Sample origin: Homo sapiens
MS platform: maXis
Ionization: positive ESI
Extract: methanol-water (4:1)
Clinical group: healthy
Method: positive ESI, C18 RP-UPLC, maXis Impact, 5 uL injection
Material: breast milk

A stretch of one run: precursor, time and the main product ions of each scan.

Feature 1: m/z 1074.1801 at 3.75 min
mz,intensity
98.9205,5
156.9887,4
183.1531,9
189.1221,10
211.1444,19
244.0943,8
270.1470,4
286.1751,100
287.1777,21
288.1770,5
310.2222,4
319.2318,4
385.2379,7
491.2315,4
527.3256,5
580.9367,6
595.2593,4
674.8678,4
761.8094,4
803.0182,5
841.3708,5
845.6993,4
846.3775,5
858.3418,4
863.8656,4
890.7216,4
940.4503,4
941.0958,4
945.7806,8
979.1128,8
979.4636,8
979.8357,5
984.2030,6
1039.4086,4
1045.8459,4
1050.2275,4

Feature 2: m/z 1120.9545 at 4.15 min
mz,intensity
169.1306,50
199.1818,100
205.1186,44
227.1764,87
243.1111,58
280.1731,48
298.1772,52
372.1511,65
408.2231,40
415.2553,59
426.2332,69
448.2299,60
485.2387,56
519.2789,41
572.3281,93
572.8262,43
598.3198,64
666.3590,59
691.3525,53
712.4120,41
729.4011,55
740.3671,38
757.9162,43
784.9407,81
785.4407,93
824.4896,39
862.4788,96
863.4803,58
866.9800,42
895.9918,91
896.4965,55
933.5230,44
937.5676,41
1108.6194,55
1109.1049,45
1120.9435,75

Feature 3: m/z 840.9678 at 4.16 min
mz,intensity
86.0968,34
110.0714,35
136.0778,30
169.1320,36
183.1477,60
197.1263,67
199.1801,100
205.1181,82
211.1442,32
227.1747,40
230.1132,37
243.1107,31
252.1104,46
280.1653,94
281.1722,29
282.1796,30
298.1771,37
365.2020,36
372.1539,44
413.7369,39
426.2303,31
448.2312,44
462.2473,31
468.2076,36
572.3277,49
578.2800,30
598.3230,33
630.3677,30
694.3812,29
711.4034,37
729.4072,62
730.4081,29
740.3724,30
758.4117,29
804.4434,33
814.9617,31

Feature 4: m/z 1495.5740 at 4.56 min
mz,intensity
180.1058,28
183.1484,21
263.1730,76
291.1700,63
293.1852,78
303.1702,20
321.1811,100
322.1833,35
354.1742,17
357.2088,14
388.2245,19
400.2273,21
418.2371,15
419.2293,14
436.2615,14
453.2486,26
501.2511,14
501.3062,40
519.2488,16
531.3196,70
532.3237,16
784.9374,25
862.5078,17
1143.6367,16
1433.7891,21
1434.0604,17
1434.3499,13
1441.0867,23
1441.3230,26
1441.5492,40
1441.8159,48
1442.0475,24
1442.2969,36
1486.5792,13
1490.5669,14
1491.3442,21

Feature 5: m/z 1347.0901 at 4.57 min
mz,intensity
143.1184,12
168.0623,12
169.1319,42
171.1146,15
197.1273,34
214.1523,15
268.1734,22
325.1888,100
326.1901,19
339.2382,13
366.1356,26
367.2362,11
396.2217,69
397.2218,15
415.2480,11
426.2445,11
448.2361,18
495.2908,23
509.3070,45
566.3247,24
594.3802,14
622.3967,41
666.3491,12
679.4095,31
693.4387,13
784.9541,21
792.4855,12
806.5146,13
863.4898,16
1143.6545,26
1155.1335,13
1212.1466,14
1290.0381,13
1290.4111,22
1290.7219,31
1347.0936,57

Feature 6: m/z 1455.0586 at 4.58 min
mz,intensity
180.1010,17
183.1506,36
211.1404,15
226.1219,23
263.1741,44
291.1698,51
293.1845,100
303.1699,41
311.1961,14
321.1811,94
322.1869,15
329.2046,21
339.1934,17
354.1746,21
357.2049,23
375.2102,16
388.2207,21
400.2151,13
418.2306,19
453.2451,22
501.3056,51
503.3203,17
531.3200,56
532.3204,26
552.3156,23
553.3071,16
762.4653,15
862.4720,18
1143.6539,14
1433.8148,18
1441.0536,23
1441.3041,28
1441.5558,28
1441.8167,28
1442.0570,22
1455.0594,17

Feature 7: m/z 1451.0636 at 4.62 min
mz,intensity
164.1074,10
183.1480,15
200.1298,14
277.1901,100
278.1991,11
285.2157,8
291.1722,14
295.1998,9
305.1879,74
306.1921,27
310.2137,12
313.2201,8
321.1822,8
323.1954,8
341.2043,13
388.2342,8
453.2462,9
487.3257,9
515.3224,47
516.3199,16
517.3233,9
552.3200,21
762.4500,8
862.4776,12
1143.6493,8
1416.5903,8
1433.5060,9
1434.3093,8
1437.0612,29
1437.3116,68
1437.5612,76
1437.8126,45
1438.0496,52
1438.3125,20
1438.5736,17
1438.8158,9

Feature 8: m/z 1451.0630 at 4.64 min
mz,intensity
164.1063,10
183.1499,7
211.1436,8
213.1624,8
226.1186,8
277.1913,100
278.1943,18
291.1681,8
295.2025,6
305.1863,97
306.1873,18
310.2198,9
313.2159,11
323.1939,13
341.2043,8
354.1775,6
359.2199,8
379.1996,6
402.2436,9
448.2258,7
453.2468,17
515.3209,62
516.3203,17
517.3177,6
552.3145,10
553.3172,7
666.3596,11
862.4758,9
1436.8207,7
1437.0685,30
1437.3020,36
1437.5601,49
1437.8036,38
1438.0537,28
1438.3257,16
1438.5637,11

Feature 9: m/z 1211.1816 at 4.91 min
mz,intensity
183.1505,9
211.1415,14
226.1179,35
226.1489,11
227.1260,11
260.1073,12
295.1863,11
309.1590,11
327.1689,18
422.2387,10
436.2509,27
440.2452,16
469.2768,22
511.2810,30
572.3035,9
596.3663,11
624.3802,16
679.3614,13
687.3817,100
687.8781,61
688.3801,20
688.8885,20
697.3820,10
744.4357,10
745.4077,9
834.5121,9
856.4843,10
906.4903,10
947.5394,9
999.5493,11
1000.5566,9
1059.6178,10
1060.6218,9
1119.6384,13
1156.9977,9
1204.6837,17

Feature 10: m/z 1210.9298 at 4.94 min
mz,intensity
115.0897,7
183.1521,10
211.1411,21
226.1188,42
244.1757,8
260.1078,8
286.1720,9
323.1667,18
327.1650,23
388.1646,7
396.2184,8
399.2552,9
408.2655,20
436.2569,46
441.2542,7
452.2894,11
469.2767,25
470.2346,11
470.2790,10
483.2894,8
511.2919,18
512.2968,8
533.3016,8
598.2949,15
624.3747,15
680.3523,8
687.3810,100
687.8822,50
688.3815,33
698.3822,9
792.4583,7
834.5072,7
856.9977,8
946.5319,10
1051.5995,7
1059.6041,11

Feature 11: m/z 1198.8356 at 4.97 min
mz,intensity
115.0870,12
183.1531,27
211.1447,27
226.1169,100
244.1676,22
260.1060,13
309.1563,16
323.1706,37
327.1633,23
408.2593,15
436.2537,45
437.2583,13
440.2520,13
469.2769,23
470.2494,12
493.2675,13
511.2866,22
512.2890,12
566.3314,11
598.2952,16
624.3655,18
625.3664,15
687.3852,98
687.8861,71
688.3832,33
688.8735,11
722.4332,12
744.4272,14
905.4730,12
946.5366,17
1051.5931,12
1059.6127,18
1060.6112,18
1189.9305,19
1190.3956,16
1190.6688,16

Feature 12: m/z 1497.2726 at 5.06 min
mz,intensity
101.0731,16
183.1491,46
211.1431,25
215.1370,14
226.1173,100
282.1753,28
309.1553,15
323.1730,33
327.1622,23
408.2536,14
436.2541,41
437.2596,27
440.2512,15
452.2943,14
453.2378,19
493.2787,17
511.2895,27
598.2945,18
599.2978,19
624.3688,31
625.3766,16
666.3459,14
697.3611,15
719.3965,15
721.4294,16
735.9161,21
862.4811,18
933.5131,15
946.5372,20
947.5291,27
1027.0579,14
1059.6063,25
1118.6256,14
1143.6537,27
1156.6699,15
1204.6926,23

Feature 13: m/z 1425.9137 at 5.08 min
mz,intensity
115.0857,14
183.1484,30
198.1232,19
211.1438,22
226.1193,100
227.1204,16
260.1049,12
323.1682,30
327.1685,30
356.1985,12
408.2566,19
436.2567,65
437.2605,20
440.2486,14
453.2406,13
470.2436,21
493.2690,10
511.2862,25
535.3212,10
598.3030,24
599.3063,12
624.3669,34
640.3748,21
697.3742,16
784.9384,10
894.4891,12
946.5436,11
1015.8164,12
1016.0635,26
1059.6100,23
1060.6110,12
1133.9780,10
1189.9211,19
1190.1611,18
1354.0856,11
1354.4340,10

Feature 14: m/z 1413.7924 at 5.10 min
mz,intensity
129.1017,13
136.0749,11
183.1479,18
198.1244,24
211.1427,15
226.1177,100
309.1779,25
323.1719,24
341.1835,84
342.1871,19
354.1763,28
422.2614,23
426.2371,16
436.2563,41
440.2531,17
452.3276,12
453.2469,38
533.3069,11
552.3136,38
553.3176,12
624.3759,16
697.3643,12
862.4679,16
888.4834,11
905.4733,12
1143.6589,12
1144.6527,15
1245.6638,17
1246.6500,10
1407.6399,14
1407.8043,17
1407.8929,15
1407.9979,16
1408.0793,18
1408.2185,12
1408.2930,18

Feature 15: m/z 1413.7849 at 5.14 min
mz,intensity
129.1017,33
136.0761,19
183.1480,23
226.1180,100
227.1179,29
309.1812,28
310.1893,15
323.1727,31
341.1802,83
342.1860,22
354.1763,23
396.2307,18
436.2519,46
443.2462,14
453.2487,28
454.2503,16
511.2882,18
552.3109,33
566.3315,15
784.9374,31
905.4875,16
1059.6240,15
1246.6440,20
1407.6556,24
1407.6923,31
1407.7655,19
1407.9021,21
1408.0134,24
1408.0880,47
1408.3689,26
1408.4491,18
1409.6399,17
1410.5829,17
1411.1472,15
1411.7393,19
1411.9036,17

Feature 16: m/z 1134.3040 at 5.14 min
mz,intensity
110.0749,15
183.1484,48
198.1222,19
211.1436,43
226.1180,100
227.1257,20
233.1282,17
245.1275,25
261.1262,22
268.1686,26
282.1821,13
308.1980,14
323.1697,26
324.2318,24
354.1772,25
367.2315,22
408.2604,14
410.2386,28
426.2322,16
429.2419,14
436.2530,26
440.2497,15
453.2410,28
470.2449,23
473.2377,26
480.3185,17
511.2845,16
566.3303,15
578.2980,16
598.3018,15
599.3052,13
622.3585,14
624.3718,22
625.3691,16
777.4604,16
862.4635,14

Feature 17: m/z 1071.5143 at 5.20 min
mz,intensity
86.0977,16
115.0851,15
169.1339,24
183.1506,38
197.1276,27
198.1218,22
204.0832,12
211.1437,50
212.1454,12
217.1338,15
226.1181,100
227.1244,15
240.0943,16
309.1526,14
323.1703,53
325.1881,11
327.1640,31
339.2015,17
354.1754,23
436.2486,14
453.2448,33
470.2462,22
473.2338,12
487.2626,12
507.2290,13
511.2890,14
624.3712,34
640.3707,17
697.3691,11
784.9455,13
862.4818,15
863.4850,11
889.5374,15
894.5040,11
933.5189,16
1060.6125,22

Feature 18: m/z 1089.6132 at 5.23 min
mz,intensity
169.1326,16
183.1482,60
197.1288,24
198.1237,24
211.1442,49
226.1199,100
226.1545,18
227.1203,14
257.1207,14
268.1298,52
280.1681,21
286.1388,61
298.1741,14
309.1560,18
323.1692,29
327.1668,27
339.2026,28
354.1786,38
371.2236,16
381.2135,45
382.2176,15
399.2210,43
426.2343,27
436.2559,40
440.2495,20
453.2446,25
470.2427,17
507.2193,14
511.2884,24
572.3286,17
598.3016,27
624.3748,33
697.3773,18
946.5338,17
1059.6088,17
1060.5928,19

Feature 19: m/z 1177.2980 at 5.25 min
mz,intensity
169.0989,17
183.1491,61
197.1281,29
211.1446,50
212.1483,19
226.1193,100
240.0997,15
245.1324,24
252.1074,24
260.1069,15
268.1661,18
282.1785,22
323.1750,25
327.1711,16
340.1556,16
340.2364,15
354.1820,17
356.1948,24
367.2378,18
408.2634,28
410.2412,19
436.2563,37
453.2532,26
511.2834,30
566.3246,19
578.3025,16
598.3091,22
624.3757,31
666.3542,17
677.3876,20
729.4203,16
824.4754,17
862.4713,15
905.5020,15
1059.6267,22
1143.6564,26

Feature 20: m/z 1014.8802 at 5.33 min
mz,intensity
115.0855,15
120.0797,11
136.0748,14
169.0956,10
169.1352,19
183.1477,35
197.1309,11
198.1228,23
211.1434,36
217.1316,10
226.1178,100
226.1569,18
227.1200,12
245.1279,23
261.1222,13
294.1779,14
298.1737,10
323.1684,15
340.1662,10
340.1865,11
354.1748,20
367.2343,12
408.2599,13
410.2402,11
436.2554,15
440.2531,14
453.2478,16
470.2393,12
473.2364,11
480.3179,13
511.2863,18
566.3342,12
624.3654,17
677.3911,10
736.3659,13
890.5510,11

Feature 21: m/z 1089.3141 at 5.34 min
mz,intensity
110.0758,11
115.0843,12
136.0761,9
169.1366,13
183.1488,34
198.1286,33
200.1428,9
211.1448,23
226.1184,100
227.1152,13
243.1478,11
249.1574,9
261.1292,10
268.1303,13
323.1713,31
327.2029,10
339.2054,12
354.1729,15
367.2295,11
436.2581,27
437.2247,10
438.3083,11
453.2490,18
470.2400,17
473.2557,11
549.3395,10
566.3237,10
598.2994,11
622.3777,15
624.3799,16
722.4264,10
862.4855,13
905.4940,9
947.5571,9
1059.6149,18
1060.6177,13

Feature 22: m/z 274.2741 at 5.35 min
mz,intensity
98.9738,5
105.0738,6
106.0850,13
115.9966,4
121.9496,4
127.8841,4
134.9984,4
146.0707,5
148.0040,4
159.0369,5
165.0761,7
167.0195,4
171.0029,4
173.0474,4
195.0557,7
207.0492,4
212.2367,11
213.2513,5
227.9202,5
247.0932,4
253.8897,4
256.2650,15
257.1388,11
274.2762,100

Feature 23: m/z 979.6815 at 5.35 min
mz,intensity
110.0726,18
115.0871,15
129.1010,16
136.0756,33
169.1331,24
183.1471,54
198.1230,14
205.1215,15
211.1443,42
217.1345,30
226.1198,100
226.1524,13
240.1023,18
245.1305,18
268.1644,24
323.1658,16
324.1872,16
327.1590,15
339.2055,18
340.1624,28
354.1732,26
367.2318,19
410.2352,29
436.2557,24
437.2589,13
453.2446,17
473.2475,23
480.3169,21
507.2304,17
511.2927,14
566.3547,17
598.3027,13
676.4389,13
677.3959,15
697.3732,14
760.4525,14

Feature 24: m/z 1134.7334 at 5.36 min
mz,intensity
101.0690,13
136.0762,19
169.1329,25
183.1496,53
197.1291,26
198.1255,26
200.1374,15
211.1447,44
212.1445,21
226.1177,100
226.1497,13
227.1205,15
243.1442,15
249.1576,14
268.1670,48
323.1666,19
327.1656,21
339.2044,17
340.1684,22
354.1804,17
355.1784,14
367.2338,25
388.1656,14
410.2406,29
436.2524,14
453.2437,18
460.2196,16
473.2445,18
480.3200,30
566.3298,20
578.3013,22
598.3030,31
624.3665,20
677.3965,19
905.5004,13
1059.6278,14

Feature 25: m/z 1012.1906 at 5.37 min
mz,intensity
115.0879,11
136.0747,16
169.1311,15
183.1509,71
198.1266,17
205.1195,12
211.1433,36
226.1178,100
226.1602,12
227.1226,16
243.1473,13
245.1235,14
257.1255,12
268.1658,24
277.1549,19
282.1816,13
318.1479,11
323.1690,41
327.1718,11
340.1620,14
354.1772,15
408.2607,12
410.2435,25
436.2583,30
453.2445,17
473.2397,12
511.2886,17
533.3165,19
566.3246,12
578.2997,13
598.3105,11
624.3743,15
636.3030,14
697.3701,11
862.4806,13
922.4856,15

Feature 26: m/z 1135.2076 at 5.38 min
mz,intensity
101.0698,13
115.0874,16
129.1031,12
169.0959,14
169.1343,12
183.1465,31
197.1290,17
198.1240,19
211.1439,29
212.1467,14
226.1172,100
226.1578,18
227.1180,14
245.1273,16
268.1665,20
277.1559,16
282.1802,14
309.1556,13
310.2107,16
323.1718,23
340.1633,16
367.2347,32
408.2589,16
410.2401,25
436.2561,25
453.2464,21
460.2183,12
493.2777,12
511.2876,16
533.3077,14
549.3363,12
565.3094,12
566.3455,12
578.3065,20
598.3019,18
946.5381,14

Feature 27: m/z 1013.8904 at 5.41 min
mz,intensity
101.0724,12
110.0734,17
136.0756,17
169.1337,17
183.1497,47
185.0930,12
198.1240,10
211.1448,56
217.1323,11
226.1168,100
226.1559,20
227.1210,15
230.1581,11
233.1308,17
245.1312,17
249.1577,12
257.1265,15
268.1705,10
277.1560,19
282.1814,12
323.1716,15
325.1897,10
340.1580,21
340.1912,10
396.2331,12
410.2376,24
436.2581,23
460.2158,13
473.2370,10
481.3186,11
511.2843,19
549.3059,11
624.3797,20
873.5620,11
889.5443,12
933.5199,11

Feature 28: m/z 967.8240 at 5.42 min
mz,intensity
110.0746,11
169.0955,16
183.1489,24
198.1236,11
211.1444,39
225.1216,11
226.1187,100
227.1201,17
243.1459,15
246.1272,12
249.1701,10
268.1330,12
295.1717,12
309.1512,12
323.1695,16
326.1823,11
340.1616,17
377.2129,11
382.2478,10
409.2627,14
436.2515,14
437.2558,12
452.2887,11
465.2140,12
467.2466,13
470.2394,17
488.2637,10
507.2210,14
508.2267,10
598.3108,17
600.2734,12
624.3867,12
661.3965,12
677.3985,13
788.4242,10
883.5105,10

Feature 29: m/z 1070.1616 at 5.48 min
mz,intensity
115.0900,22
136.0756,18
169.0961,16
169.1265,11
181.0969,15
183.1507,38
205.1165,13
211.1421,31
217.1359,12
224.1204,13
226.1180,100
226.1518,22
227.1261,12
233.1286,12
243.1429,14
268.1671,22
269.1717,12
299.2085,15
323.1682,31
324.1738,16
339.2402,13
354.1800,19
408.2214,13
410.2330,27
425.2551,11
426.2291,12
453.2383,22
470.2398,14
480.3175,14
552.3248,12
615.3641,17
624.3606,21
657.3368,12
697.3795,12
784.4690,13
1059.6117,12

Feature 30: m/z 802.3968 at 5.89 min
mz,intensity
95.0952,7
123.1167,5
127.1085,6
167.0326,7
178.1685,4
184.1097,6
192.1228,6
193.1499,6
200.1408,5
212.1625,5
220.0378,20
246.9000,4
251.1494,6
268.0554,11
337.2746,100
338.2822,15
339.2130,6
339.2794,4
340.1597,5
344.1893,5
369.3953,6
424.8917,5
447.0259,5
467.9307,4
483.7823,5
516.2280,4
529.0253,5
556.3035,14
557.3094,11
558.3038,5
603.0936,5
632.3649,7
637.0686,6
639.6279,6
648.0311,5
731.0028,4

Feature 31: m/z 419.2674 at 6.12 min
mz,intensity
211.0989,11
211.1372,1
229.1109,16
230.1173,4
244.9426,1
247.1214,56
248.1270,5
265.0912,2
265.1318,100
266.1337,10
267.1359,1
283.1433,13
284.1477,2
288.1445,2
301.1232,1
401.2532,2
419.2650,3

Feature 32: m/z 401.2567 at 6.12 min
mz,intensity
114.9724,2
138.9967,1
145.0151,1
146.9726,1
151.9803,2
154.9672,1
165.0445,2
179.0479,1
208.9684,1
211.0679,2
211.1008,13
212.0976,2
219.0253,1
229.1114,13
230.1174,2
247.1216,62
248.1266,8
249.1537,5
264.9435,1
265.0993,2
265.1326,100
266.1390,8
267.1317,2
269.9445,2
277.2420,2
279.1779,1
283.1405,11
284.1495,4
288.1432,1
289.1704,1
307.0290,2
316.1618,2
321.0080,1
326.2001,2
331.2007,2
333.9342,2

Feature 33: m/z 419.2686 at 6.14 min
mz,intensity
123.0226,1
177.8991,1
209.0847,1
211.0983,15
212.1067,2
215.0287,2
215.9571,1
216.9830,1
227.0738,2
229.1112,18
230.1157,5
235.0430,1
242.9907,1
247.1222,59
248.0011,1
248.1280,8
249.1256,2
258.0173,1
265.1313,100
265.2116,1
265.2939,2
266.1371,11
266.9275,1
267.1343,3
282.1048,2
283.1433,8
284.1552,2
296.9840,1
321.0933,2
322.9994,1
334.9741,1
383.2484,2
391.0056,1
402.2592,2
419.2697,6

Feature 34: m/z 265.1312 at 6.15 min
mz,intensity
91.0579,4
110.9817,4
128.9843,6
132.9278,3
179.0580,3
211.0970,17
212.1044,5
229.1145,25
230.1174,6
247.1198,57
248.1231,10
265.1329,100

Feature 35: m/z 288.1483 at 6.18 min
mz,intensity
115.0343,5
148.9827,4
153.0045,4
165.1298,5
167.0231,7
167.9975,4
173.1039,6
183.0696,4
211.0971,11
212.9368,5
215.0581,4
229.1109,9
230.0035,4
230.0661,5
231.1484,4
245.0187,4
245.1671,4
247.1215,48
248.1275,9
251.1407,5
265.1330,100
267.0764,4
269.1224,4

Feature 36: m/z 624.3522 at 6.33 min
mz,intensity
289.9466,1
290.9231,1
291.9387,1
331.9529,1
333.9450,1
337.2719,2
393.9742,3
411.9885,1
413.9801,1
415.9746,2
455.9872,2
457.9865,1
475.9950,2
477.9895,5
540.0063,14
541.0087,2
558.0148,6
559.0247,1
622.0293,100

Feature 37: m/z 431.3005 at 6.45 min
mz,intensity
95.0858,17
96.0886,5
112.0282,11
112.9903,6
131.0022,43
149.0114,38
167.0230,43
183.1724,9
184.1024,4
185.0314,8
203.1101,38
205.1071,5
223.0492,100
224.0510,13
227.0451,5
239.1335,16
240.0963,4
240.1390,4
241.0608,5
257.1432,26
257.2123,15
258.1401,7
258.2146,6
275.1512,85
276.1553,7
293.1641,33
294.1930,33
294.6971,9
295.1974,4
311.1784,6
313.1666,8
331.1782,68
332.1830,14
333.1810,4
349.1883,58
350.1912,8

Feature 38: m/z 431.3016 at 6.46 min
mz,intensity
95.0490,3
109.1015,3
112.0275,9
121.0346,7
131.0014,28
132.0088,3
149.0127,53
167.0229,50
168.0284,4
183.1750,5
185.0341,9
203.1111,43
212.1190,5
223.0486,100
224.0506,4
227.0415,3
239.1341,17
243.1248,6
257.1410,21
257.2100,17
258.1445,6
275.1522,97
276.1571,17
277.1547,4
293.1646,25
294.1955,31
294.6963,12
311.1683,3
313.1693,3
314.1710,3
331.1794,71
332.1805,8
349.1906,73
350.1949,10
353.1754,3
372.1975,3

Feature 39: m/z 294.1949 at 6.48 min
mz,intensity
95.0831,8
98.9767,6
105.0673,3
109.1003,5
112.9898,4
117.0206,3
119.0022,3
124.1183,3
127.0067,4
131.0014,35
133.0093,3
133.1009,3
136.9301,4
137.0087,4
145.1038,3
147.0345,4
149.0111,36
149.1310,3
167.0215,44
168.0313,5
185.0258,3
201.1860,4
223.0463,17
224.0579,4
229.9845,3
239.1303,21
240.1348,5
242.9962,3
257.1425,32
257.2096,16
258.1464,8
275.1522,100
276.1534,11

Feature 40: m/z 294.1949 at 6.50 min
mz,intensity
81.0673,5
116.9855,13
119.0063,6
131.0014,55
132.0087,7
137.0096,11
147.0041,8
149.0141,35
167.0228,27
168.0274,13
169.0149,10
194.9758,7
223.0466,27
224.0537,11
227.9601,7
229.1081,5
239.1320,37
240.1313,7
243.9074,6
257.1405,36
257.2104,6
273.1378,11
275.1509,100
276.1650,9
277.1710,6
279.1118,6
